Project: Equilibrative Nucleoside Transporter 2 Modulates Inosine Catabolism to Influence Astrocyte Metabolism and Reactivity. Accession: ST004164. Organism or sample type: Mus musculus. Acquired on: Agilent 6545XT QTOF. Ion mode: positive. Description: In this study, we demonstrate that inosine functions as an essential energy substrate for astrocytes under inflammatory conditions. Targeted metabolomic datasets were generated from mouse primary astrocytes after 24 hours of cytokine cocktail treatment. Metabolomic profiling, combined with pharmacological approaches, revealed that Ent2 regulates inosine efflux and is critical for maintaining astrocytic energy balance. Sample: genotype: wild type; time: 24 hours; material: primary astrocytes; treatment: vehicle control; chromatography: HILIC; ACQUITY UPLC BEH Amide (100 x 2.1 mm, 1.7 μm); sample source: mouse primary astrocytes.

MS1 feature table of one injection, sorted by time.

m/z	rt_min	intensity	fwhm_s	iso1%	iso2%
1074.868	0.86	6.7e2	7	-	-
725.920	0.86	6.4e2	8	-	-
959.883	0.86	4.6e2	7	-	-
842.901	0.86	4.1e2	6	-	-
957.886	0.87	7.7e2	8	-	-
606.940	0.87	6.2e2	8	-	-
387.192	0.87	1.2e3	3	-	-
372.976	0.87	7.2e2	9	-	-
602.946	0.87	5.5e2	7	-	-
122.096	0.87	3.6e2	10	-	-
138.127	0.87	3.4e2	4	-	-
1078.863	0.87	3.0e2	4	-	-
1191.850	0.87	2.9e2	5	-	-
1076.865	0.88	5.5e2	10	-	-
219.187	0.89	3.1e2	2	-	-
838.907	0.92	7.0e2	7	-	-
724.447	0.92	1.4e3	2	64	-
526.331	0.92	1.3e3	2	60	-
251.998	0.92	9.5e2	11	-	-
577.364	0.92	8.1e2	2	-	-
103.075	0.92	7.1e2	2	-	-
555.352	0.92	6.4e2	2	-	-
562.353	0.92	5.1e2	2	-	-
423.274	0.93	1.4e3	2	44	-
504.319	0.93	1.4e3	2	-	-
520.331	0.93	1.3e3	2	-	-
59.049	0.93	1.3e3	2	-	-
564.356	0.93	1.3e3	2	-	-
503.652	0.93	1.3e3	2	68	-
476.304	0.93	1.2e3	2	-	-
488.976	0.93	1.2e3	2	-	-
511.325	0.93	1.2e3	2	44	-
518.327	0.93	1.1e3	2	99	-
608.382	0.93	9.9e2	2	-	-
594.848	0.93	9.2e2	1	-	-
652.408	0.93	9.1e2	2	-	-
474.302	0.93	8.9e2	2	93	-
401.260	0.93	8.7e2	2	-	-
533.004	0.93	8.4e2	2	-	-
696.434	0.93	7.9e2	2	-	-
746.461	0.93	7.8e2	2	-	-
393.208	0.93	6.9e2	2	-	-
251.184	0.93	6.7e2	2	-	-
230.247	0.93	6.3e2	2	-	-
547.679	0.93	5.9e2	2	101	-
502.291	0.93	5.4e2	2	-	-
489.815	0.93	4.9e2	2	-	-
482.303	0.93	4.9e2	2	-	-
371.229	0.93	4.3e2	2	-	-
139.123	0.93	4.1e2	14	-	-
349.181	0.94	8.7e2	3	-	-
253.995	0.94	6.1e2	7	-	-
101.008	0.95	9.0e2	4	-	-
398.239	0.95	4.4e2	3	-	-
196.168	0.95	3.3e2	3	-	-
305.156	0.96	1.2e3	6	-	-
143.018	0.96	9.0e2	4	-	-
158.996	0.96	7.4e2	4	-	-
202.179	0.96	7.0e2	15	-	-
163.959	0.96	5.3e2	7	-	-
141.109	0.96	9.8e2	5	-	-
434.311	0.96	6.8e2	9	-	-
104.106	0.96	5.9e2	19	-	-
179.937	0.96	4.8e2	6	-	-
138.910	0.96	4.8e2	6	-	-
84.996	0.96	3.5e2	3	-	-
724.882	0.97	3.0e2	4	-	-
194.117	0.98	1.3e3	10	-	-
473.263	0.98	1.0e3	10	32	-
99.971	0.98	4.1e2	5	-	-
87.044	0.98	3.8e2	9	-	-
146.164	0.99	5.7e2	8	-	-
492.915	0.99	3.7e2	18	-	-
112.076	0.99	2.9e2	10	-	-
227.223	1.00	7.1e2	15	-	-
165.054	1.00	3.4e2	3	-	-
726.880	1.01	6.3e2	18	-	-
375.934	1.01	4.1e2	20	-	-
225.131	1.01	6.7e2	11	-	-
728.876	1.02	4.6e2	18	-	-
158.165	1.02	3.0e2	7	-	-
72.081	1.02	2.9e2	4	-	-
129.138	1.03	5.8e2	9	-	-
222.112	1.03	4.1e2	14	-	-
490.919	1.03	2.5e2	6	-	-
215.223	1.04	1.2e3	9	-	-
203.222	1.04	8.7e2	8	-	-
118.032	1.04	4.1e2	8	-	-
261.034	1.04	3.0e2	4	-	-
368.015	1.05	3.6e2	6	-	-
135.081	1.05	2.6e2	4	-	-
116.070	1.06	2.6e2	2	-	-
255.181	1.07	3.3e2	3	-	-
90.935	1.08	3.5e2	15	-	-
840.904	1.09	3.1e2	4	-	-
141.109	1.11	4.0e2	2	-	-
327.200	1.11	1.0e3	3	-	-
177.112	1.11	5.7e2	10	-	-
139.086	1.11	5.5e2	8	-	-
249.157	1.11	3.8e2	2	-	-
300.201	1.12	7.3e2	4	-	-
368.015	1.12	5.0e2	4	-	-
348.032	1.12	3.7e2	4	-	-
366.000	1.13	8.8e2	4	-	-
347.036	1.13	4.3e2	9	-	-
81.045	1.13	3.6e2	6	-	-
97.076	1.14	1.4e3	16	-	-
143.081	1.14	3.9e2	4	-	-
402.070	1.14	3.3e2	2	-	-
386.083	1.15	7.9e2	6	-	-
314.062	1.15	3.0e2	5	-	-
427.376	1.18	5.2e2	11	-	-
127.112	1.18	4.5e2	5	-	-
228.194	1.20	4.7e2	8	-	-
83.085	1.20	3.7e2	13	-	-
255.181	1.21	6.9e2	6	-	-
123.116	1.21	4.8e2	4	-	-
373.936	1.21	4.1e2	18	-	-
211.132	1.21	5.0e2	27	-	-
425.361	1.21	3.6e2	8	-	-
251.998	1.21	3.6e2	3	-	-
721.926	1.21	3.1e2	3	-	-
169.085	1.22	8.5e2	45	-	-
185.117	1.22	4.0e2	6	-	-
139.972	1.23	6.9e2	12	-	-
101.040	1.23	6.3e2	3	-	-
166.060	1.23	3.8e2	9	-	-
277.180	1.23	3.1e2	4	-	-
227.127	1.23	2.9e2	6	-	-
111.080	1.24	8.9e2	5	-	-
55.989	1.24	3.9e2	4	-	-
157.943	1.24	3.8e2	5	-	-
99.044	1.25	1.2e3	10	-	-
102.127	1.25	9.0e2	5	-	-
88.112	1.25	7.0e2	4	-	-
176.875	1.25	6.7e2	4	-	-
181.123	1.25	5.7e2	9	-	-
203.976	1.25	4.4e2	6	-	-
149.096	1.25	3.9e2	3	-	-
86.970	1.25	3.6e2	4	-	-
204.138	1.25	3.5e2	3	-	-
197.118	1.25	3.4e2	3	-	-
172.132	1.25	2.6e2	5	-	-
83.049	1.26	1.2e3	6	-	-
106.065	1.26	1.2e3	4	-	-
79.054	1.26	1.2e3	6	-	-
235.018	1.26	1.2e3	7	-	-
102.091	1.26	1.0e3	5	-	-
101.060	1.26	9.4e2	39	-	-
84.003	1.26	8.2e2	6	-	-
288.288	1.26	8.0e2	7	-	-
153.091	1.26	6.5e2	10	-	-
124.111	1.26	6.4e2	3	-	-
226.158	1.26	5.4e2	5	-	-
317.174	1.26	5.1e2	2	-	-
208.169	1.26	5.0e2	5	-	-
248.051	1.26	4.8e2	3	-	-
161.107	1.26	4.3e2	3	-	-
267.157	1.26	4.1e2	4	-	-
144.081	1.26	3.9e2	3	-	-
239.127	1.26	3.9e2	7	-	-
70.995	1.26	3.8e2	2	-	-
224.200	1.26	3.5e2	4	-	-
147.092	1.26	3.5e2	3	-	-
121.101	1.26	1.3e3	7	-	-
461.042	1.26	1.2e3	3	-	-
120.081	1.26	1.2e3	4	-	-
212.142	1.26	1.1e3	5	-	-
139.075	1.26	9.5e2	6	-	-
109.064	1.26	8.3e2	9	-	-
178.121	1.26	6.7e2	4	-	-
374.944	1.26	6.3e2	4	-	-
390.918	1.26	6.1e2	4	-	-
109.076	1.26	5.8e2	41	-	-
159.059	1.26	5.5e2	5	-	-
180.102	1.26	5.3e2	5	-	-
191.154	1.26	5.1e2	3	-	-
346.124	1.26	4.7e2	3	-	-
483.024	1.26	4.5e2	3	-	-
270.978	1.26	4.2e2	2	-	-
180.138	1.26	4.0e2	4	-	-
238.180	1.26	3.9e2	3	-	-
172.111	1.26	3.5e2	4	-	-
369.988	1.26	3.1e2	3	-	-
69.069	1.26	2.8e2	3	-	-
372.139	1.27	1.4e3	3	-	-
107.072	1.27	1.4e3	5	-	-
124.086	1.27	1.3e3	5	-	-
95.086	1.27	1.1e3	27	-	-
178.158	1.27	1.1e3	4	-	-
154.123	1.27	1.1e3	5	-	-
113.060	1.27	1.0e3	17	-	-
128.107	1.27	1.0e3	3	-	-
134.096	1.27	8.8e2	4	-	-
135.104	1.27	6.7e2	3	-	-
140.106	1.27	6.3e2	4	-	-
182.153	1.27	5.4e2	4	-	-
329.156	1.27	5.1e2	7	-	-
240.195	1.27	4.8e2	3	-	-
168.137	1.27	4.6e2	3	-	-
